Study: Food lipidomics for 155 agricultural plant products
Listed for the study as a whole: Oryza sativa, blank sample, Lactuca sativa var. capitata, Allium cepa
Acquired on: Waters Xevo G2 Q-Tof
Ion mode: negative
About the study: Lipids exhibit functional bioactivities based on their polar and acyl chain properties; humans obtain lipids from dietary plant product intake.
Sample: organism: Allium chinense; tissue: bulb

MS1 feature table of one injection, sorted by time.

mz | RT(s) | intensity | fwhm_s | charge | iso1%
107.024 | 810 | 3.1e2 | 2 | - | -
144.885 | 811 | 5.1e2 | 2 | - | -
197.805 | 811 | 4.6e2 | 2 | - | -
341.048 | 811 | 2.7e2 | 3 | - | -
210.951 | 811 | 3.8e2 | 2 | - | -
174.958 | 812 | 2.9e2 | 2 | - | -
257.822 | 812 | 2.0e2 | 2 | - | -
160.844 | 812 | 5.0e2 | 2 | - | -
136.862 | 812 | 4.0e2 | 3 | - | -
199.806 | 812 | 3.4e2 | 1 | - | -
121.044 | 812 | 3.0e2 | 2 | - | -
322.714 | 812 | 2.6e2 | 2 | - | -
276.742 | 812 | 2.4e2 | 1 | - | -
182.918 | 813 | 5.6e2 | 2 | - | -
134.034 | 813 | 3.0e2 | 1 | - | -
148.053 | 813 | 3.0e2 | 2 | - | -
210.947 | 813 | 6.8e2 | 1 | - | -
180.924 | 814 | 5.8e2 | 2 | - | -
134.868 | 814 | 4.5e2 | 2 | - | -
137.035 | 814 | 2.0e2 | 2 | - | -
106.040 | 814 | 1.9e2 | 5 | - | -
320.722 | 814 | 3.6e2 | 2 | - | -
324.710 | 814 | 3.4e2 | 4 | - | -
318.709 | 814 | 1.9e2 | 2 | - | -
162.835 | 814 | 5.8e2 | 1 | - | -
276.737 | 815 | 3.8e2 | 1 | - | -
148.052 | 815 | 2.1e2 | 1 | - | -
144.882 | 815 | 3.4e2 | 4 | - | -
143.035 | 815 | 2.6e2 | 2 | - | -
223.836 | 815 | 2.0e2 | 2 | - | -
320.715 | 816 | 6.5e2 | 2 | - | -
182.921 | 816 | 4.0e2 | 3 | - | -
210.950 | 816 | 3.2e2 | 2 | - | -
255.823 | 816 | 4.0e2 | 4 | - | -
199.808 | 816 | 3.6e2 | 4 | - | -
318.719 | 816 | 2.0e2 | 3 | - | -
303.944 | 816 | 1.8e2 | 2 | - | -
221.839 | 816 | 5.3e2 | 2 | - | -
141.870 | 816 | 2.8e2 | 5 | - | -
180.925 | 817 | 5.0e2 | 3 | - | -
195.810 | 817 | 3.6e2 | 3 | - | -
167.878 | 817 | 4.6e2 | 2 | - | -
189.853 | 817 | 2.2e2 | 3 | - | -
197.807 | 818 | 6.6e2 | 2 | - | -
187.864 | 818 | 3.3e2 | 7 | - | -
168.886 | 818 | 3.2e2 | 4 | - | -
189.858 | 818 | 3.3e2 | 2 | - | -
206.972 | 818 | 3.1e2 | 3 | - | -
210.952 | 819 | 4.9e2 | 2 | - | -
189.862 | 819 | 3.2e2 | 4 | - | -
257.818 | 819 | 1.9e2 | 3 | - | -
141.876 | 819 | 1.9e2 | 1 | - | -
148.053 | 820 | 2.0e2 | 3 | - | -
299.864 | 820 | 2.4e2 | 3 | - | -
197.810 | 820 | 5.6e2 | 4 | - | -
136.863 | 820 | 4.1e2 | 2 | - | -
107.024 | 821 | 3.9e2 | 2 | - | -
160.843 | 821 | 3.6e2 | 3 | - | -
174.956 | 821 | 2.8e2 | 2 | - | -
136.053 | 821 | 1.8e2 | 3 | - | -
206.963 | 821 | 2.4e2 | 2 | - | -
182.926 | 821 | 2.0e2 | 2 | - | -
341.045 | 821 | 3.1e2 | 1 | - | -
197.806 | 821 | 4.3e2 | 2 | - | -
221.844 | 822 | 5.6e2 | 4 | - | -
141.869 | 822 | 3.7e2 | 2 | - | -
121.042 | 822 | 3.6e2 | 2 | - | -
169.877 | 822 | 1.8e2 | 2 | - | -
144.883 | 822 | 4.6e2 | 2 | - | -
322.711 | 823 | 4.7e2 | 4 | - | -
223.839 | 823 | 2.6e2 | 2 | - | -
199.806 | 825 | 3.3e2 | 2 | - | -
106.041 | 825 | 2.4e2 | 3 | - | -
162.836 | 825 | 3.5e2 | 1 | - | -
136.051 | 825 | 2.1e2 | 1 | - | -
142.885 | 825 | 2.0e2 | 3 | - | -
278.737 | 825 | 2.0e2 | 2 | - | -
195.807 | 825 | 6.7e2 | 2 | - | -
187.860 | 825 | 3.6e2 | 5 | - | -
280.735 | 825 | 2.9e2 | 1 | - | -
276.742 | 826 | 2.9e2 | 2 | - | -
178.978 | 826 | 2.7e2 | 2 | - | -
180.922 | 826 | 2.8e2 | 5 | - | -
107.024 | 827 | 2.6e2 | 3 | - | -
182.838 | 827 | 1.8e2 | 2 | - | -
322.717 | 827 | 4.9e2 | 4 | - | -
160.844 | 827 | 4.8e2 | 7 | - | -
121.040 | 827 | 4.8e2 | 2 | - | -
116.027 | 827 | 2.3e2 | 1 | - | -
320.722 | 827 | 5.2e2 | 3 | - | -
182.835 | 827 | 3.2e2 | 3 | - | -
162.840 | 828 | 3.8e2 | 3 | - | -
180.925 | 828 | 2.6e2 | 4 | - | -
206.974 | 828 | 2.3e2 | 4 | - | -
141.020 | 828 | 2.0e2 | 3 | - | -
295.044 | 828 | 1.9e2 | 2 | - | -
210.953 | 829 | 5.9e2 | 4 | - | -
195.810 | 829 | 5.7e2 | 3 | - | -
257.820 | 829 | 3.4e2 | 2 | - | -
160.051 | 829 | 3.0e2 | 1 | - | -
